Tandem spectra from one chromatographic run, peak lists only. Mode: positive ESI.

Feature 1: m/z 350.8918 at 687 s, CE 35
ion 74.6918: 39
ion 83.7506: 39
ion 85.4342: 37
ion 90.6623: 38
ion 96.7408: 42
ion 99.9822: 51
ion 101.2206: 41
ion 106.2891: 39
ion 110.2494: 38
ion 147.3394: 82
ion 147.3483: 54
ion 147.3579: 100
ion 147.3664: 92
ion 147.3748: 86
ion 147.3833: 52
ion 147.4256: 47
ion 173.4620: 92
ion 272.2117: 42
ion 339.9368: 42

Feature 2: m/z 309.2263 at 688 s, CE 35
ion 59.0488: 100
ion 84.0798: 20
ion 170.1877: 22
ion 197.0281: 19

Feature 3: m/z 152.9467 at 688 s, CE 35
ion 54.4839: 28
ion 56.7808: 35
ion 78.7678: 33
ion 78.9178: 30
ion 108.0437: 45
ion 147.3363: 36
ion 147.3438: 36
ion 147.3539: 71
ion 147.3626: 100
ion 147.3708: 58
ion 147.3797: 41
ion 147.5311: 34

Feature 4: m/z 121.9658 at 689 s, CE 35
ion 54.9206: 49
ion 62.9287: 49
ion 93.0568: 87
ion 94.0646: 100
ion 111.9999: 48

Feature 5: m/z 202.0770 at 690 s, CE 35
ion 102.0908: 7
ion 125.0809: 3
ion 202.0769: 100

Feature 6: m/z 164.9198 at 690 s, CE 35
ion 50.0042: 97
ion 59.9764: 97
ion 132.8951: 100

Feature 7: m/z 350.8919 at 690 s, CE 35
ion 87.0279: 85
ion 90.9763: 86
ion 96.1261: 76
ion 165.9504: 80
ion 191.0940: 90
ion 251.1575: 100
ion 269.7495: 80
ion 277.2018: 87
ion 300.9277: 92
ion 302.3364: 88

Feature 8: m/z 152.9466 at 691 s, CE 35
ion 51.0636: 87
ion 59.0627: 86
ion 97.9658: 90
ion 151.0496: 100

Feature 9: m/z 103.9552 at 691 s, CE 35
ion 58.0648: 100
ion 60.0805: 48
ion 62.9287: 73
ion 93.9570: 30

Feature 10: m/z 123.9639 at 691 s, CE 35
ion 61.0712: 85
ion 63.0399: 100

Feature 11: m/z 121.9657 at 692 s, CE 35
ion 50.9143: 41
ion 64.9009: 40
ion 93.0569: 100
ion 96.9665: 43
ion 100.0205: 46

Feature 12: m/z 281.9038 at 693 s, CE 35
ion 62.0449: 95
ion 70.0652: 73
ion 75.9389: 79
ion 90.9761: 100
ion 100.0170: 100
ion 127.9045: 82
ion 187.8830: 74
ion 198.0055: 87

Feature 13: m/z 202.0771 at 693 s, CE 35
ion 54.3993: 4
ion 54.4080: 3
ion 60.4087: 3
ion 69.1860: 3
ion 71.3991: 3
ion 77.8303: 3
ion 80.1646: 3
ion 88.4286: 4
ion 91.1749: 3
ion 101.7347: 3
ion 105.8355: 4
ion 106.1616: 3
ion 115.4010: 3
ion 133.8709: 3
ion 173.4640: 8
ion 174.4790: 4
ion 202.0768: 100

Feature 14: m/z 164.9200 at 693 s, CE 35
ion 52.2237: 83
ion 52.4298: 85
ion 53.6981: 91
ion 57.1963: 80
ion 63.1526: 79
ion 110.2592: 100

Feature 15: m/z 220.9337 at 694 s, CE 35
ion 59.0726: 20
ion 64.9794: 15
ion 90.9762: 100
ion 117.0694: 27

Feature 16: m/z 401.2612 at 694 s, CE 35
ion 88.9990: 42
ion 89.0594: 100
ion 108.8924: 42
ion 119.9127: 40
ion 121.0507: 42
ion 123.8550: 44

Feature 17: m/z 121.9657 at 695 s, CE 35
ion 52.3696: 77
ion 54.4338: 100
ion 65.7246: 81
ion 82.3120: 79
ion 84.3511: 68
ion 94.0644: 98

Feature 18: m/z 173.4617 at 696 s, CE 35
ion 58.9848: 76
ion 60.0407: 91
ion 103.9889: 92
ion 127.1468: 100

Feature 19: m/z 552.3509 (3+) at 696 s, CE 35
ion 144.2848: 11
ion 173.4616: 100
ion 175.5004: 16
ion 177.4381: 13
ion 207.1366: 13
ion 219.9995: 14
ion 231.3581: 13
ion 247.4643: 13
ion 247.6622: 14
ion 278.8312: 15
ion 282.7677: 14
ion 348.1764: 16
ion 413.5618: 16
ion 1309.7948: 18

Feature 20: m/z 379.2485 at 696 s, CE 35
ion 62.7645: 45
ion 63.3939: 48
ion 68.3809: 44
ion 89.0591: 53
ion 89.9138: 43
ion 124.4821: 56
ion 135.5870: 56
ion 144.6606: 51
ion 147.3353: 60
ion 147.3447: 87
ion 147.3544: 100
ion 147.3633: 99
ion 147.3724: 65
ion 147.3813: 62
ion 147.3917: 51
ion 156.3068: 46
ion 173.4580: 85
ion 227.0287: 52
ion 234.3859: 50

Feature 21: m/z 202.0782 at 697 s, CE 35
ion 54.0725: 3
ion 82.0144: 3
ion 116.1580: 3
ion 202.0768: 100

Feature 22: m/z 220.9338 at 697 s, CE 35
ion 53.3106: 19
ion 58.0648: 21
ion 63.4660: 20
ion 65.3780: 18
ion 68.4568: 23
ion 74.3360: 20
ion 79.2542: 18
ion 85.6421: 21
ion 90.9761: 100
ion 160.8405: 22
ion 173.4611: 67

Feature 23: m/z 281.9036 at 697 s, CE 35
ion 90.9762: 100
ion 214.1600: 79
ion 235.1190: 87

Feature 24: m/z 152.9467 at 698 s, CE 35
ion 52.9610: 97
ion 79.1101: 100
ion 97.1053: 89
ion 102.9750: 93

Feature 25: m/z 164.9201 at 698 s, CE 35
ion 78.9483: 100
ion 82.9203: 98

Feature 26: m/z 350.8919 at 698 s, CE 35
ion 62.9503: 84
ion 112.9993: 73
ion 124.9106: 81
ion 183.0401: 84
ion 315.9283: 84
ion 341.0405: 100

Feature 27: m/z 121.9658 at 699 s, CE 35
ion 79.0413: 63
ion 80.0490: 93
ion 94.0645: 100

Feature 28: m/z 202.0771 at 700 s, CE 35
ion 52.0651: 4
ion 58.0650: 3
ion 102.0911: 3
ion 192.9658: 3
ion 202.0767: 100

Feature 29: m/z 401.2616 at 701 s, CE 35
ion 80.0851: 60
ion 89.0590: 100
ion 177.1109: 73
ion 261.1244: 61
ion 290.7581: 78
ion 304.6805: 65
ion 357.9600: 78
ion 379.8658: 69

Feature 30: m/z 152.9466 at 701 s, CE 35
ion 54.1489: 42
ion 65.5210: 34
ion 66.8566: 40
ion 71.9580: 38
ion 77.8516: 44
ion 83.8164: 46
ion 98.0476: 49
ion 117.9177: 40
ion 136.7882: 39
ion 147.3323: 44
ion 147.3410: 51
ion 147.3492: 71
ion 147.3597: 100
ion 147.3682: 68
ion 147.3765: 67
ion 147.4678: 52

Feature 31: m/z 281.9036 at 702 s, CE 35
ion 71.0572: 81
ion 78.9063: 95
ion 87.0436: 95
ion 95.1048: 80
ion 132.1490: 93
ion 133.0555: 89
ion 134.8787: 88
ion 176.1497: 100
ion 276.0539: 92

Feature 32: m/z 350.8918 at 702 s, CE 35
ion 90.9761: 100
ion 136.0706: 57
ion 151.0954: 85
ion 199.2427: 57
ion 255.2872: 54

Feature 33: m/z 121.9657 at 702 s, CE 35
ion 78.9547: 40
ion 82.0785: 41
ion 91.9255: 38
ion 93.0567: 100
ion 94.0647: 45

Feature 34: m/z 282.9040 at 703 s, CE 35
ion 59.0082: 49
ion 75.8869: 48
ion 89.0591: 100
ion 148.8583: 72
ion 266.8708: 61

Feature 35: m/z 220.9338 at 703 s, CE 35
ion 89.9128: 19
ion 90.9761: 100
ion 101.1112: 18
ion 117.0697: 26
ion 120.0316: 21
ion 142.8767: 20

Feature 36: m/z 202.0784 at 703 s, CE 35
ion 54.5283: 3
ion 70.1055: 4
ion 82.6604: 3
ion 100.4838: 4
ion 112.1862: 3
ion 125.2432: 3
ion 127.9439: 3
ion 139.1536: 3
ion 173.4599: 14
ion 202.0769: 100

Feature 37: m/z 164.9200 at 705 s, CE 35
ion 57.9737: 94
ion 77.9232: 78
ion 103.1289: 81
ion 164.9195: 100

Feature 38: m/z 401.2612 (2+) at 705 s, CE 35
ion 89.0591: 27
ion 101.0671: 20
ion 117.2606: 29
ion 120.7518: 28
ion 129.5494: 34
ion 133.0852: 31
ion 134.0040: 25
ion 173.4549: 36
ion 173.4625: 100
ion 183.0172: 33
ion 205.2446: 35
ion 242.3508: 34
ion 295.8776: 36
ion 330.4762: 39
ion 393.5050: 37
ion 454.7796: 38

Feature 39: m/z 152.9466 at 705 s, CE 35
ion 108.0438: 100
ion 118.8932: 66
ion 126.0550: 68

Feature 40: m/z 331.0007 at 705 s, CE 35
ion 70.0986: 14
ion 85.0640: 12
ion 98.9836: 100
ion 146.1668: 12
ion 198.1438: 13
ion 202.0316: 13
ion 299.1360: 12
ion 328.1207: 12

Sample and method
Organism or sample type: Homo sapiens
Mass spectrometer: Obitrap ID-X Tribrid
Material: tibial bone
Decomposition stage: Fresh
Clinical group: deceased body donor
Method: HILIC, positive ESI, metabolomics
Time: 2-10 days (fresh, pre-placement)
Study: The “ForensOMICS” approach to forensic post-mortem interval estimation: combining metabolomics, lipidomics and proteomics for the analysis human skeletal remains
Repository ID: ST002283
